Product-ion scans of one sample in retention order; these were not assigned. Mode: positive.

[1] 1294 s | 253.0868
95.0350|32 98.1340|29 112.1274|24 123.0748|33 138.0497|261 151.1415|21 154.1291|40 161.0751|30 165.1086|23 169.0119|24 178.2109|145 179.1208|39 180.1061|31 181.1653|35 182.1138|21 193.0114|124 194.9613|176 196.1512|722 197.1265|49 210.9690|221 217.2415|82 235.1425|999 236.1342|414

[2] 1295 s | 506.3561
104.1407|189 124.9550|45 180.9916|105 182.1045|21 184.0314|93 197.1229|24 198.9685|51 240.1413|330 241.2463|35 249.2112|24 291.2608|20 312.8669|24 319.3100|21 364.8073|26 365.4137|388 401.2828|21 415.1418|23 417.2200|29 425.1320|39 443.3143|90 444.9667|47 446.2681|124 447.3061|200 448.2600|83 449.9815|31 451.1034|27 461.3469|188 462.1898|43 463.2393|53 464.2817|25 465.2261|79 471.2900|22 474.5601|21 487.4891|25 488.3123|999 489.3392|131

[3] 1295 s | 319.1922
138.1577|50 147.0636|68 149.1756|142 150.9498|174 191.1884|63 195.0755|52 203.1824|48 207.1285|210 208.8883|52 218.2332|48 219.2315|52 221.2493|269 223.0824|44 227.1133|47 231.2934|75 233.1010|47 235.1371|85 243.1603|51 245.2539|68 247.2428|77 248.7304|82 256.1201|44 259.1042|198 260.0810|82 262.1978|110 263.2544|62 273.2119|73 276.1677|134 277.1088|44 283.2696|53 287.2565|384 291.2002|83 300.3037|91 301.2497|999 302.2783|213 309.6848|57

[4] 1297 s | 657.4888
303.1733|999 304.1398|125 321.1440|27 359.2880|20 377.1579|293 378.2038|45 395.2534|116 639.4431|199 640.4293|73

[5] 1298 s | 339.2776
95.0825|74 97.0856|87 111.1250|64 125.1388|74 149.1418|67 150.1674|91 151.1347|102 165.1483|70 172.9210|125 181.1555|76 183.1214|80 189.9761|88 201.0899|95 209.1316|74 215.0164|147 227.0744|219 229.1435|67 240.9811|166 245.1595|78 246.2351|116 247.2420|595 251.0833|70 255.0309|102 263.1736|167 264.2290|178 265.2995|834 269.1512|70 279.2208|198 279.9948|65 281.2217|156 283.1748|75 293.2239|127 303.2392|140 321.2450|999 322.2446|298 337.2599|77

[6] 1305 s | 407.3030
176.1475|28 191.1291|36 201.1755|39 202.2035|30 203.1378|64 205.1859|52 215.1410|42 216.1400|66 217.1048|80 219.0991|31 229.1257|39 230.2469|40 231.1581|59 267.2990|27 287.2297|39 295.2038|91 296.2848|84 297.2268|278 298.1489|27 310.2001|34 311.2333|37 313.2189|195 314.2178|308 315.2188|999 316.3007|28 319.2721|41 323.1857|36 325.2528|188 333.2731|95 347.3272|57 351.2899|30 361.2219|61 371.3061|42 387.2562|44 389.2838|776 390.3773|60

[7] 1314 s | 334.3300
89.0230|50 95.0467|20 97.0857|34 107.0828|639 109.1288|27 113.1348|47 115.1052|23 122.9494|48 141.0483|25 149.0558|26 169.0311|23 171.0880|33 204.0985|27 206.1133|21 237.2246|31 242.9786|47 260.1237|70 261.3162|37 271.1470|76 274.2605|40 275.1776|21 276.1496|43 277.0991|28 277.8541|37 285.1673|24 289.0905|999 290.1806|60 291.1521|48 292.1691|53 305.2828|188 316.2490|183 317.2407|369

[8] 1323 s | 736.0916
183.9950|521 184.9987|111 719.0001|999 719.6639|47

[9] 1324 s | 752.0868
170.9821|99 361.3818|33 364.3102|37 365.2881|24 392.2769|25 497.3671|21 653.5823|20 677.5732|44 693.4644|69 721.4462|40 722.4342|113 733.5334|59 734.9777|999 735.8058|39

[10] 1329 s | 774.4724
104.1069|39 109.1066|22 181.1282|23 184.0718|999 331.0610|29 337.1122|21 369.2073|210 370.2097|189 393.2542|26 479.1222|26 481.2092|27 508.2654|26 531.0940|23 548.7114|22 549.7051|25 612.6602|23 679.1049|21 681.4693|20 704.1146|22 752.9374|25

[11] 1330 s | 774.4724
183.9709|453 369.1624|483 370.1844|418 378.2753|122 385.1943|145 390.3895|167 443.2778|125 444.2303|131 475.2068|104 491.4268|119 498.4489|113 510.3809|93 518.0944|90 570.4427|105 589.4500|340 604.0389|103 633.4158|229 650.7301|142 654.0359|84 671.1327|287 675.3864|104 682.6107|80 687.5759|157 689.3734|82 695.9263|109 711.3906|131 716.3969|159 719.3407|79 722.7355|132 724.2792|141 731.2845|282 738.4219|108 743.8623|132 755.4751|141 756.5751|999 757.5338|312

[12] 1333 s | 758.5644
184.0059|999 281.0897|142 353.2491|130 354.3378|111 355.1930|36 427.4087|33 428.2712|60 429.1319|82 503.0459|64 655.4861|28 697.4456|28 698.4232|24 699.5298|68 739.1707|44 740.5095|114 741.6243|57

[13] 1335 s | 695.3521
184.0378|999 266.2762|122 271.1649|232 353.1613|182 367.3487|133 369.1117|133 375.1801|236 387.3514|260 399.4622|143 404.2723|126 451.2610|261 462.2078|119 479.7355|135 497.6662|231 510.3730|416 552.6055|156 553.3541|207 565.3972|185 575.5667|237 597.4451|543 610.3755|172 619.6852|292 621.4628|204 623.3039|133 634.8281|168 635.7493|619 637.3371|417 649.4969|191 651.2130|122 656.9017|291 659.6699|251 662.6059|374 674.2902|119 676.6497|131 677.9158|454 686.0521|512

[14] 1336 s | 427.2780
110.9562|34 129.0487|120 139.1001|20 241.0815|33 247.1540|29 248.2945|26 255.1039|32 265.1688|104 266.2015|63 267.1968|28 269.1262|999 270.0181|22 283.2409|88 287.1585|243 297.1503|49 311.0819|29 324.2728|209 325.2346|40 353.2086|70 367.3168|562 368.3397|295 369.2934|42 382.1336|49 386.2380|26 409.2816|187 410.1579|39 418.6870|31

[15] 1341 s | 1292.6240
533.4319|112 656.5078|95 659.5418|65 660.4451|36 769.8318|112 940.7754|63 974.4514|999 975.0880|224 1207.7395|42 1223.7964|46 1232.6633|93 1262.6893|79 1275.1752|65

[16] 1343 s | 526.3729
141.0688|26 142.0721|21 184.0721|283 185.0757|120 186.0763|68 227.0449|29 239.0450|182 240.0484|143 284.1110|30 296.1105|24 337.0212|73 338.0247|59 393.0848|23 394.0860|30 413.0516|45 414.0560|86 469.1152|188 470.1179|999

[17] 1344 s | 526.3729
183.9783|351 184.9858|148 185.9858|98 469.1477|196 470.0705|999 471.0203|40 507.3390|30 508.3175|480

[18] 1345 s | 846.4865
183.9708|166 210.1084|138 283.2875|22 366.2466|24 369.0226|22 465.1795|22 481.1577|21 527.3843|58 528.3529|87 549.6067|38 564.2815|53 659.3838|73 660.5954|84 661.5961|999 705.6367|63 706.3895|22 743.1708|26 759.3523|32 761.3774|21 773.4554|23 797.6198|23 801.9205|30 802.5239|25 803.4071|32 810.5194|41 814.4695|29 826.8452|22 828.5095|255 829.5779|131

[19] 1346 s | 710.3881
184.0597|50 323.1581|36 426.2042|43 471.2431|27 525.4951|124 526.2758|40 546.4635|78 548.5427|51 562.4672|33 569.3812|43 598.2889|24 600.9783|42 606.5398|38 607.2756|265 620.3057|30 625.6340|29 632.4008|35 634.5940|25 635.5594|35 636.8035|103 637.4343|999 638.5017|47 647.6483|44 650.2870|101 651.4073|39 652.6257|60 654.3619|35 659.3850|132 660.3339|25 665.5388|44 667.3962|43 668.4628|30 669.5640|29 678.6771|29 692.3363|110 693.2638|42

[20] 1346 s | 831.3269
183.9832|54 194.9056|999 306.0712|44 339.2916|43 354.1365|39 461.1719|52 495.1018|37 503.4409|35 513.3561|36 546.3317|62 615.4551|46 637.3702|56 644.5994|57 646.6532|55 659.3159|89 661.1821|49 665.3790|52 690.6896|56 691.4752|34 746.2579|49 748.4954|43 750.5463|67 771.3713|99 772.5770|297 773.4192|100 779.4888|43 787.4657|65 789.4891|34 795.5482|50 799.4513|34 800.7753|40 801.4108|40 804.1805|85 812.6592|78 813.5146|312 814.6664|59

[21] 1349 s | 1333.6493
487.2358|80 546.4929|572 697.3929|151 810.8846|115 875.4976|179 953.4816|323 965.4982|77 1015.4459|999 1076.0785|541 1227.7487|117 1229.5187|254 1245.8304|210 1247.1228|373 1248.8137|424 1252.3278|171 1256.6995|152 1316.1198|43

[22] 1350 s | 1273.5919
525.2487|122 581.1949|399 637.3571|999 638.1412|21

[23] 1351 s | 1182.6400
282.9870|69 305.0868|22 327.1003|44 490.3381|231 491.0195|34 545.2721|49 546.3196|999 659.2229|60 783.2789|27 801.2975|24 860.2972|24 898.3770|47 946.6774|48 1052.8337|34 1060.4374|41 1079.5555|61 1093.8650|22 1095.7411|35 1119.6954|28 1126.6810|185 1131.7238|58 1162.5560|34 1164.8137|52

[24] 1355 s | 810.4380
174.1656|140 184.0632|999 184.9619|36 207.9805|40 291.0390|25 313.2984|25 447.3608|40 524.7056|27 526.3077|25 536.3671|25 546.3173|50 570.2134|37 603.4575|62 607.5610|29 625.5225|602 627.5681|27 656.5763|27 660.4458|49 666.4575|33 669.4591|96 707.3243|174 708.3427|28 725.5989|53 728.5667|27 734.2200|27 741.5660|26 750.4738|228 751.4698|289 752.5793|100 765.4659|59 772.1002|75 774.5345|52 775.7019|51 780.4979|31 792.5051|221 793.4540|38

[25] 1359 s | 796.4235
184.0313|203 185.0742|108 323.0721|53 437.1100|60 484.2172|81 497.4638|69 524.5212|104 535.3514|138 546.3472|64 547.5569|107 611.7438|63 625.4626|62 655.6018|604 659.3080|214 660.6221|60 664.5601|58 677.5490|82 693.1188|228 699.5399|93 714.3988|66 715.5790|65 720.6014|136 732.0961|80 732.9684|67 734.1378|58 736.3854|674 737.4094|333 738.3888|88 739.2188|61 752.6479|87 761.3074|53 764.4949|73 766.9513|132 777.5110|172 778.5219|999 779.4153|160

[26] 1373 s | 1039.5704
306.2930|104 316.8870|127 403.2528|143 465.3979|116 546.4182|317 641.3065|102 670.4614|104 681.5668|243 718.5599|199 735.4915|102 737.8368|357 761.5162|270 779.3488|125 790.4580|262 799.7177|171 810.4646|179 830.5627|157 845.6605|131 878.7422|145 938.9673|367 941.5828|130 954.2948|530 962.3307|116 963.8265|184 965.5586|999 974.0826|297 979.5740|155 985.5491|176 986.8320|118 988.6649|306 996.3219|358 1004.4032|152 1008.6757|138 1020.4082|180 1021.6600|315 1022.5398|274

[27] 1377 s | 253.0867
98.0823|22 123.1103|24 151.0925|31 154.1541|30 155.1864|40 156.1249|27 169.1606|21 178.1511|200 179.2235|53 180.1876|32 193.1526|54 194.1908|36 195.0529|101 196.0932|727 196.9502|23 210.2059|59 211.0165|215 217.1415|73 221.2566|51 235.1471|999 236.1685|466

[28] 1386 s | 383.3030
95.0988|21 163.0929|29 166.1749|21 175.0887|34 177.2132|25 191.1581|35 192.1864|21 193.2093|32 205.2274|25 207.0557|30 247.2226|97 263.2310|21 271.1493|112 272.1490|86 273.2288|195 275.2892|25 289.2009|245 290.1906|251 291.2102|999 292.0984|23 293.2494|46 295.2366|21 301.0977|33 308.2323|29 309.2383|78 325.2924|22 337.3622|21 347.2270|62 363.2576|34 365.2639|817 366.1494|24

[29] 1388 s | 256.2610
88.0835|237 96.1313|34 99.0585|81 102.0471|88 114.0356|95 121.0957|43 128.9819|35 137.1012|36 142.0424|64 148.0171|57 152.0819|50 154.1600|31 156.0700|40 164.1746|59 165.1867|140 166.0185|117 169.2127|107 178.7905|194 182.0722|135 185.2359|25 186.0948|65 196.1394|999 197.1393|115 198.1012|146 199.1028|220 200.1671|180 206.2197|164 210.1632|87 211.0484|36 214.1216|119 215.8673|30 228.9039|103 236.0927|82 238.1230|993 239.1685|461 239.9584|25

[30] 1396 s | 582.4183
299.0763|31 524.4212|94 525.3307|999 526.2504|78 527.1701|244 565.4183|132 566.4017|66

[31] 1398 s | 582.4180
184.2005|21 524.3036|999 525.2646|80 526.1923|486 527.2774|97 552.5143|20 564.2914|159 565.4270|29

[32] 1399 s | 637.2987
147.1158|30 239.0448|25 337.0209|135 393.0833|243 469.1144|74 525.1760|532 581.2386|999 637.3002|75

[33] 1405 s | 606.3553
238.1532|30 240.1482|41 243.0959|27 247.2650|83 249.9440|59 266.1579|41 267.2226|24 268.2036|30 306.0493|22 322.0091|403 324.0132|36 364.2820|115 400.4535|28 465.4535|75 469.2617|22 487.1758|51 490.4335|41 506.4440|20 508.3517|24 516.2939|71 529.1898|68 541.4000|34 546.2509|498 547.2921|899 548.1965|28 550.4006|24 558.5283|58 563.3785|34 588.3550|999 589.3813|77

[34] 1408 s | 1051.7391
104.1064|875 105.1096|223 106.1099|34 124.9988|22 184.0719|999 185.0754|292 186.0761|224 187.0799|38 506.3567|29 507.3606|76 508.3626|105 509.3660|70 510.3657|28 524.3674|156 525.3708|374 526.3733|544 527.3760|388 528.3773|166

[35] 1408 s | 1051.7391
506.3503|74 507.3570|120 508.3584|164 509.4211|118 510.3648|33 524.3591|326 525.3831|747 526.3568|999 527.3647|795 528.3500|323 539.3318|60 540.3771|55 541.3814|57 627.4390|65 628.4808|186 629.4895|315 630.4633|300 631.4508|181 992.7780|26

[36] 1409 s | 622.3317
183.9832|130 459.1274|34 503.2605|117 506.2635|111 562.2993|999 563.2366|237 604.4201|28

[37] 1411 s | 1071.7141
104.1064|999 105.1097|165 146.9806|54 487.2759|558 488.2795|706 489.2818|377 524.3633|22 546.3491|181 547.3521|284 548.3552|167

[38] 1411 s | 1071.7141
487.2795|141 488.2639|167 489.2385|112 538.3860|48 539.3581|46 540.4326|41 546.3364|686 547.3469|999 548.3257|690 549.0706|33 627.5795|29 628.5049|52 629.5533|38 968.5706|69 982.4735|90

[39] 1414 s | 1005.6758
480.2517|49 481.3261|78 482.3526|391 496.4912|49 506.3713|121 524.5056|999 525.5150|61 526.3528|51 538.3895|109 573.2794|35 585.4227|129 627.4132|43 653.7101|38 699.3459|54 719.4271|26 720.1611|54 721.4639|34 751.1731|76 763.2604|32 789.5039|30 803.7527|34 836.5326|47 854.5514|30 902.5295|100 942.5538|40 946.5630|56 949.8638|24 956.3318|29 961.5515|53 987.5786|115

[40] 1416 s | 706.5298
184.0203|999 287.1270|107 506.4008|195 524.3876|377 538.3672|24 688.6260|32 689.5376|23

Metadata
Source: Mus musculus
Method: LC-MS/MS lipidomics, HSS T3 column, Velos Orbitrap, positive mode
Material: lung
Strain: C57BL/6J
Project: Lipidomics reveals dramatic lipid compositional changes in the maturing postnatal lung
